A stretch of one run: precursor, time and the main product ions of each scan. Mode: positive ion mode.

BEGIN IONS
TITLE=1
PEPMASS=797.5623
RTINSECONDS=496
117.0891 100
244.1654 95
505.3333 75
175.1323 69
794.0275 69
302.2066 59
793.5309 59
215.1444 58
273.1886 57
621.4232 55
99.0796 55
491.3181 51
563.3798 49
795.5461 48
END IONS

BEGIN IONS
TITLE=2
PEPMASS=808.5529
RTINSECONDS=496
808.5520 100
806.5737 4
806.0721 4
117.0896 2
233.1725 2
175.1314 2
244.1622 1
505.3347 1
805.5683 1
115.0747 1
563.3751 1
186.1219 1
204.1537 1
679.4552 1
END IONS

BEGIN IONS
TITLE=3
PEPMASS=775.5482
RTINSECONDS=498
273.1855 100
244.1644 99
186.1228 99
215.1436 96
117.0898 91
505.3348 76
447.2938 76
302.2070 69
389.2498 67
563.3774 64
621.4178 63
175.1324 58
679.4588 57
233.1755 48
END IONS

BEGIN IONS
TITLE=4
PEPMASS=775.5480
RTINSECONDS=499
244.1645 100
215.1446 97
117.0903 89
186.1228 89
273.1861 83
505.3349 74
563.3771 71
447.2930 67
679.4578 62
621.4184 62
175.1333 53
157.1214 52
302.2068 52
737.5020 47
END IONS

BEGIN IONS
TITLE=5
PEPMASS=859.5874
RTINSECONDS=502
859.5863 100
429.3724 27
857.1138 7
430.3746 7
857.6105 6
175.1323 2
233.1712 2
117.0899 2
431.3817 1
99.0801 1
291.2151 1
737.5087 1
115.0737 1
262.1939 1
END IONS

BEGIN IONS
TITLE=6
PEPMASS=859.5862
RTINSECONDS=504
859.5870 100
429.3728 20
857.6091 6
430.3773 6
857.1047 5
117.0883 3
175.1332 2
233.1740 2
621.4116 1
856.6133 1
447.2908 1
115.0750 1
371.2379 1
273.1854 1
END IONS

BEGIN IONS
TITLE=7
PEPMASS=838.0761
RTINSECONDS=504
838.0749 100
836.5649 13
835.5978 8
835.0966 7
117.0898 4
836.0992 4
175.1311 3
233.1741 3
101.0957 2
99.0792 2
115.0746 2
157.1232 1
137.1075 1
291.2180 1
END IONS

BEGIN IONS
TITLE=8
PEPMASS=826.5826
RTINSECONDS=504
244.1647 100
117.0898 90
273.1859 83
621.4162 70
215.1440 65
447.2925 61
823.5532 60
505.3359 55
563.3720 55
822.5532 53
175.1320 52
101.0943 45
99.0795 45
266.1789 44
END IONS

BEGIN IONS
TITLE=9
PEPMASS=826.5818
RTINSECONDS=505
117.0898 100
273.1872 76
186.1233 74
823.0518 72
175.1320 64
215.1438 63
244.1650 57
266.1781 52
823.5512 48
99.0789 47
302.2055 44
101.0948 43
233.1727 42
331.2293 40
END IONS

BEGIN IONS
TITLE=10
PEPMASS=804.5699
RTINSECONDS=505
273.1855 100
244.1660 72
621.4241 66
679.4592 59
447.2957 59
186.1230 59
505.3338 58
117.0902 54
389.2528 53
175.1316 51
215.1434 51
99.0791 48
563.3734 44
737.4995 43
END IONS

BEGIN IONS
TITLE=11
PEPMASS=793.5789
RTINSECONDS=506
175.1312 100
233.1731 61
117.0901 60
291.2162 55
262.1958 52
204.1526 40
137.1059 34
99.0797 28
166.1261 28
115.0744 27
195.1474 26
157.1190 25
108.0855 24
791.5722 21
END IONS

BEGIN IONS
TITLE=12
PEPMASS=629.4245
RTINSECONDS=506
629.4196 100
175.1335 15
108.0851 14
117.0902 11
233.1716 9
81.0304 8
389.2523 6
115.0746 5
87.0423 5
185.1191 5
273.1917 5
447.2910 5
377.2090 5
157.1214 4
END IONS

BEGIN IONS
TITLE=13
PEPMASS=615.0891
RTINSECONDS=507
117.0892 100
108.0835 64
115.0748 50
175.1317 49
233.1735 46
612.4183 43
186.1222 38
137.1056 36
613.4257 31
99.0791 30
613.3896 26
215.1431 24
273.1907 22
613.4650 22
END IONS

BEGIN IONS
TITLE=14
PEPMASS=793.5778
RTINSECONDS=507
233.1743 100
175.1318 99
117.0897 97
291.2159 66
204.1511 66
262.1954 65
157.1216 43
166.1266 42
108.0855 39
101.0950 37
87.0439 36
137.1059 36
115.0736 34
99.0797 34
END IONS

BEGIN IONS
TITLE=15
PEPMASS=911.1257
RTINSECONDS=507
911.1230 100
908.6455 11
909.6239 9
907.6573 6
908.1387 5
909.1434 5
117.0910 4
175.1326 4
233.1720 4
291.2143 2
115.0747 2
108.0854 2
173.1134 2
753.4980 2
END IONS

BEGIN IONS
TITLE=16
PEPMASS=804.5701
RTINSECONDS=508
273.1857 100
244.1650 85
186.1233 82
215.1442 80
117.0903 68
302.2060 51
175.1316 45
621.4189 44
563.3772 42
679.4618 41
505.3344 37
447.2924 37
389.2532 36
331.2269 35
END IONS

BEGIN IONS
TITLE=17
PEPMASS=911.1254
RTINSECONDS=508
911.1235 100
908.6479 9
909.6249 9
907.6686 5
117.0895 5
908.1392 5
909.1328 3
233.1716 2
175.1321 2
101.0952 2
907.5532 2
291.2159 2
99.0798 2
244.1659 2
END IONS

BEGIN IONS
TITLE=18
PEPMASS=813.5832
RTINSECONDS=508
813.5811 100
117.0894 90
175.1305 86
233.1748 81
563.3767 79
679.4614 59
505.3348 57
115.0741 50
737.5044 50
447.2957 47
621.4120 46
291.2153 43
137.1060 39
795.5469 38
END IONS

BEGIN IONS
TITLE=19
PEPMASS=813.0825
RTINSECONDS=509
813.0827 100
117.0911 56
233.1730 50
175.1309 42
563.3754 40
447.2942 37
679.4602 30
389.2518 28
291.2133 26
505.3350 26
157.1215 24
101.0955 23
115.0737 22
621.4183 22
END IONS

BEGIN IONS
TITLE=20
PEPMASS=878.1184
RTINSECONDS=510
117.0895 100
874.5917 92
874.0859 67
273.1861 63
175.1326 58
115.0749 46
505.3379 44
447.2931 41
101.0929 40
767.5029 38
302.2065 36
215.1444 35
563.3745 35
709.4673 35
END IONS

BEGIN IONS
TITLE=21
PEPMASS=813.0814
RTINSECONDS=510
813.0805 100
233.1739 67
563.3789 53
621.4260 49
505.3346 49
447.2936 48
117.0891 48
679.4580 47
175.1316 46
389.2524 42
737.5009 40
115.0744 37
99.0799 36
795.5474 36
END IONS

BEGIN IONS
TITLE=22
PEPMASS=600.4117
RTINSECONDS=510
600.4034 100
175.1310 12
117.0896 11
108.0856 11
99.0794 8
115.0737 7
233.1755 7
137.1057 6
598.3942 5
133.0844 5
215.1425 5
195.8012 5
505.3377 5
389.2475 4
END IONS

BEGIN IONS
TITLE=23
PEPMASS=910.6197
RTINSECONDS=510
910.6208 100
908.6492 6
908.1440 5
907.6666 4
175.1309 3
117.0900 2
157.1207 2
233.1731 2
563.3829 2
115.0736 2
291.2211 1
822.5627 1
679.4737 1
244.1630 1
END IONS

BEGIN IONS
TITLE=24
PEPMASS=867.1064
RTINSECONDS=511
867.0957 100
117.0883 11
865.5906 8
233.1747 6
175.1321 6
864.1181 5
864.6214 5
101.0949 4
157.1216 4
87.0434 4
115.0746 4
863.6440 4
262.1953 3
865.1100 3
END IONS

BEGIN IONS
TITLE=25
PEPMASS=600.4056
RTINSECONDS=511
600.4017 100
108.0845 19
117.0903 11
137.1060 8
447.2969 7
598.3986 6
115.0742 6
87.0424 6
99.0812 5
175.1293 5
81.0300 5
133.0844 5
505.3342 5
233.1705 5
END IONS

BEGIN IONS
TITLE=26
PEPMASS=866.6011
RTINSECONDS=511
866.5947 100
175.1326 8
864.1176 8
864.6187 8
233.1743 7
117.0900 5
101.0946 4
99.0796 4
115.0743 3
863.6372 3
166.1262 3
204.1514 3
262.1990 3
291.2148 3
END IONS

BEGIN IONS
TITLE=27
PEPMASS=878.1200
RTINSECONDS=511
117.0900 100
874.5903 89
874.0865 88
709.4749 85
175.1339 80
621.4172 73
273.1880 69
505.3340 68
215.1439 68
302.2060 63
99.0806 58
767.5137 58
186.1237 57
593.3856 55
END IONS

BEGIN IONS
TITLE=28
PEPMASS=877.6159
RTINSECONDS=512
175.1350 100
874.0824 92
873.5833 79
273.1857 76
117.0900 66
874.5806 65
302.2071 64
593.3925 57
115.0738 54
244.1651 53
215.1460 52
233.1720 49
505.3342 48
331.2249 45
END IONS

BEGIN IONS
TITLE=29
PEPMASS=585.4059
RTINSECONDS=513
117.0904 100
108.0844 66
137.1049 57
166.1248 52
175.1323 44
195.8039 35
115.0738 33
389.2513 32
505.3357 32
215.1447 31
233.1723 30
244.1714 30
81.0300 29
186.1246 29
END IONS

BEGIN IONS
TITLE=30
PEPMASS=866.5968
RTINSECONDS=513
866.5941 100
864.6196 9
864.1182 7
175.1309 4
233.1728 4
117.0898 4
99.0803 2
863.6298 2
101.0955 2
291.2162 2
115.0733 1
157.1205 1
159.1364 1
166.1275 1
END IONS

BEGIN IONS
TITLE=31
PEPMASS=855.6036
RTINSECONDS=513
851.5720 100
117.0894 91
273.1852 83
852.0706 79
215.1443 78
852.5801 66
175.1323 57
99.0783 54
302.2070 54
186.1225 53
447.2942 51
563.3779 47
505.3317 46
665.4431 44
END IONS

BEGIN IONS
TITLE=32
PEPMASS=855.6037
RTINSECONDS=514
117.0894 100
852.0706 98
186.1229 87
175.1324 86
851.5715 83
273.1852 82
244.1652 78
101.0955 73
215.1447 73
302.2073 66
99.0793 60
563.3774 59
237.1555 59
852.5740 57
END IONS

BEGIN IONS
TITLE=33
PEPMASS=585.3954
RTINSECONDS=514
585.3921 100
108.0853 14
175.1313 10
117.0898 7
115.0739 7
244.1656 6
137.1044 6
447.2937 5
99.0775 5
195.1463 4
186.1216 4
389.2520 4
215.1479 4
233.1746 4
END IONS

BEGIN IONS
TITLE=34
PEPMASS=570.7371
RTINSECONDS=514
117.0886 100
108.0845 98
99.0791 59
166.1248 52
215.1482 46
137.1082 41
186.1229 40
175.1325 38
233.1744 36
317.1691 34
195.8041 33
157.1030 33
81.0312 32
115.0744 32
END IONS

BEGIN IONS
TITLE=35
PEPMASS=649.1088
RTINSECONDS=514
649.1009 100
108.0858 14
117.0901 13
175.1320 11
137.1062 9
115.0733 8
233.1741 6
157.1213 6
166.1247 6
186.1224 6
87.0410 6
647.4765 6
81.0311 5
647.1162 5
END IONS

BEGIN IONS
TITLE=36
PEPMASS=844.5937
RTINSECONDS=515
175.1311 100
233.1735 75
117.0896 69
842.1010 54
842.6003 50
115.0746 50
291.2156 47
108.0840 36
226.1678 34
262.1959 34
101.0946 33
99.0787 31
137.1058 26
255.1859 26
END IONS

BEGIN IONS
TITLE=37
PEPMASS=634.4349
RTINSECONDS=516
117.0906 100
175.1313 95
99.0798 65
137.1042 63
215.1477 55
108.0838 54
233.1726 45
447.2886 40
631.4171 40
195.1465 39
166.1258 39
506.3350 35
505.3361 33
632.4429 30
END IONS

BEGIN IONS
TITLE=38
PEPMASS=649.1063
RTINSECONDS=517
649.1010 100
108.0852 10
99.0796 5
647.4644 5
117.0905 5
175.1317 4
645.4778 4
81.0300 4
137.1053 4
186.1228 4
447.2922 3
233.1772 3
215.1450 3
195.1465 3
END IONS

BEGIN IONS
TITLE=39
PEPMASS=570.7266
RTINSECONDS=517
117.0901 100
108.0852 77
186.1229 74
175.1323 64
81.0290 52
99.0798 50
137.1063 49
215.1469 46
273.1844 40
233.1729 39
195.1473 36
115.0733 35
87.0424 30
302.2048 27
END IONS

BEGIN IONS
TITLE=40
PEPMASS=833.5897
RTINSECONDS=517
215.1443 100
244.1653 96
186.1227 95
273.1869 93
302.2079 82
117.0900 73
175.1320 65
679.4604 64
563.3768 62
505.3360 60
447.2945 59
621.4170 58
331.2268 57
737.4996 47
END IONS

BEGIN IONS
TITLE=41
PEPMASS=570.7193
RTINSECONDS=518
570.7168 100
108.0852 10
117.0899 10
137.1059 8
175.1325 6
447.2941 5
186.1219 4
389.2484 4
157.1203 4
215.1459 4
195.8026 4
99.0784 4
433.2759 4
561.3589 4
END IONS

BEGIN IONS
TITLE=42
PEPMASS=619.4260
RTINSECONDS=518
619.4169 100
540.0038 65
245.9375 28
393.9703 26
558.0128 23
477.9875 23
331.9529 20
247.9326 19
455.9883 15
475.9901 15
289.9415 15
117.0896 15
329.9585 13
413.9751 12
END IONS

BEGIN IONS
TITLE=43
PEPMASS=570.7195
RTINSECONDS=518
570.7165 100
108.0856 10
186.1247 8
175.1357 8
117.0891 7
195.1499 6
137.1060 6
115.0744 6
195.8016 5
244.1619 5
215.1412 5
302.2050 5
99.0795 5
505.3289 5
END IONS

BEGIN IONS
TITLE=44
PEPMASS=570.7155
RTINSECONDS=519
570.7170 100
117.0901 8
108.0856 8
215.1497 5
137.1041 5
233.1757 5
81.0324 4
99.0795 4
87.0428 4
186.1202 4
505.3273 3
175.1326 3
561.3638 3
166.1270 2
END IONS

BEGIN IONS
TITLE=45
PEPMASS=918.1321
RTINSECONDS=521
918.1286 100
916.6153 8
915.1488 8
915.6514 7
916.1580 4
175.1306 3
233.1724 2
117.0894 2
844.5775 2
115.0740 2
157.1197 1
291.2141 1
99.0794 1
563.3743 1
END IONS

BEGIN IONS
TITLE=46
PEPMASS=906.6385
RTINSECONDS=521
903.1080 100
175.1316 83
902.6026 81
244.1665 76
903.6104 63
273.1848 54
767.5166 53
233.1745 49
302.2084 47
389.2536 46
115.0748 46
621.4141 46
99.0790 46
505.3354 45
END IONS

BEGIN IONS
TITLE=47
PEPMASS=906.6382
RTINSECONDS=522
903.1030 100
117.0892 94
902.6010 82
175.1311 79
903.6112 77
273.1858 64
302.2078 62
389.2506 54
157.1202 50
621.4167 50
651.4283 49
505.3373 47
99.0802 44
115.0735 43
END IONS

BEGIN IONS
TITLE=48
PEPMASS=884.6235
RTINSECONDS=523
881.0955 100
117.0905 82
273.1853 82
175.1319 69
881.6046 67
215.1436 57
244.1655 56
880.5890 52
186.1232 49
101.0950 45
302.2072 43
621.4208 42
266.1758 41
679.4643 39
END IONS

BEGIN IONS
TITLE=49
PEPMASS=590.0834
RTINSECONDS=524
117.0905 100
108.0852 55
175.1332 51
215.1464 50
186.1245 35
81.0302 33
101.0948 32
389.2549 31
99.0815 31
137.1040 31
195.8025 31
166.1281 26
588.5424 26
130.0999 24
END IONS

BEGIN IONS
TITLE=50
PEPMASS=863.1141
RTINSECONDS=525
175.1324 100
244.1643 95
273.1857 90
563.3768 77
447.2964 69
117.0895 68
505.3362 68
621.4139 66
302.2080 64
215.1429 58
679.4614 52
389.2594 48
737.4979 46
99.0794 45
END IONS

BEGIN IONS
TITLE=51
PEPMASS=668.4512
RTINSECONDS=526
668.4490 100
166.1281 8
117.0883 7
115.0744 7
108.0843 6
137.1044 5
447.2932 5
389.2444 4
175.1352 4
157.1193 4
195.1508 4
215.1522 3
665.4437 3
449.2724 3
END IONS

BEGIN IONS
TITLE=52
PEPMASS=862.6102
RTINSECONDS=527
244.1643 100
273.1863 79
117.0898 70
215.1438 70
186.1224 69
302.2080 69
331.2265 58
175.1323 55
505.3362 55
621.4218 55
447.2954 49
737.5049 47
679.4611 43
101.0952 39
END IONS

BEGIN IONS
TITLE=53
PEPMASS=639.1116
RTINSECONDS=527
233.1723 100
175.1314 99
117.0901 98
99.0788 95
108.0851 94
137.1034 61
215.1489 59
87.0428 52
505.3319 50
186.1223 45
636.4643 44
273.1834 44
115.0733 42
637.4423 41
END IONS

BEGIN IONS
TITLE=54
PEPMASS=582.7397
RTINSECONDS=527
117.0898 100
175.1308 86
137.1064 70
108.0853 64
99.0791 48
115.0736 47
186.1240 43
166.1255 42
228.8141 42
157.1207 41
233.1739 40
247.8313 35
81.0301 34
267.1779 34
END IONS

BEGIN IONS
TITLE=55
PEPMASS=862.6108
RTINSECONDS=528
244.1651 100
186.1234 89
302.2076 81
273.1864 80
215.1451 71
117.0889 69
175.1313 63
505.3386 58
679.4590 52
447.2959 51
331.2267 51
737.5040 49
621.4156 46
563.3776 42
END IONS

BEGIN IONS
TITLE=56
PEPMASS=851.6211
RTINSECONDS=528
233.1739 100
175.1325 94
117.0900 67
291.2142 57
204.1525 49
99.0795 48
115.0743 48
262.1964 44
157.1209 39
108.0853 29
195.1476 28
137.1061 28
87.0437 27
166.1267 25
END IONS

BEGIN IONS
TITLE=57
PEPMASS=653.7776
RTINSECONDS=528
653.7734 100
117.0903 9
137.1066 5
157.1210 5
273.1936 5
108.0847 4
99.0771 4
87.0410 3
81.0319 3
389.2486 3
505.3354 3
651.4222 3
651.4621 3
233.1725 3
END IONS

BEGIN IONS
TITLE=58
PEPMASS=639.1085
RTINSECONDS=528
117.0893 100
108.0842 92
175.1321 73
166.1263 54
115.0744 53
233.1742 47
244.1636 46
137.1077 44
99.0793 41
157.1197 40
87.0448 38
447.2933 34
635.4628 33
186.1224 31
END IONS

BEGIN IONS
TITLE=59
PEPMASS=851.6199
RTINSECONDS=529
233.1738 100
175.1314 90
117.0898 77
262.1960 58
291.2164 52
108.0847 44
204.1526 42
99.0794 38
115.0747 34
137.1061 32
101.0956 31
320.2379 30
166.1263 27
157.1203 26
END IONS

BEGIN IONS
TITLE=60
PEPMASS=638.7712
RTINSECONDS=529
638.7642 100
108.0848 13
175.1313 11
117.0895 9
215.1469 5
635.4606 5
137.1053 5
115.0748 5
166.1259 5
447.2958 5
157.1208 4
195.8022 4
233.1699 4
186.1206 4
END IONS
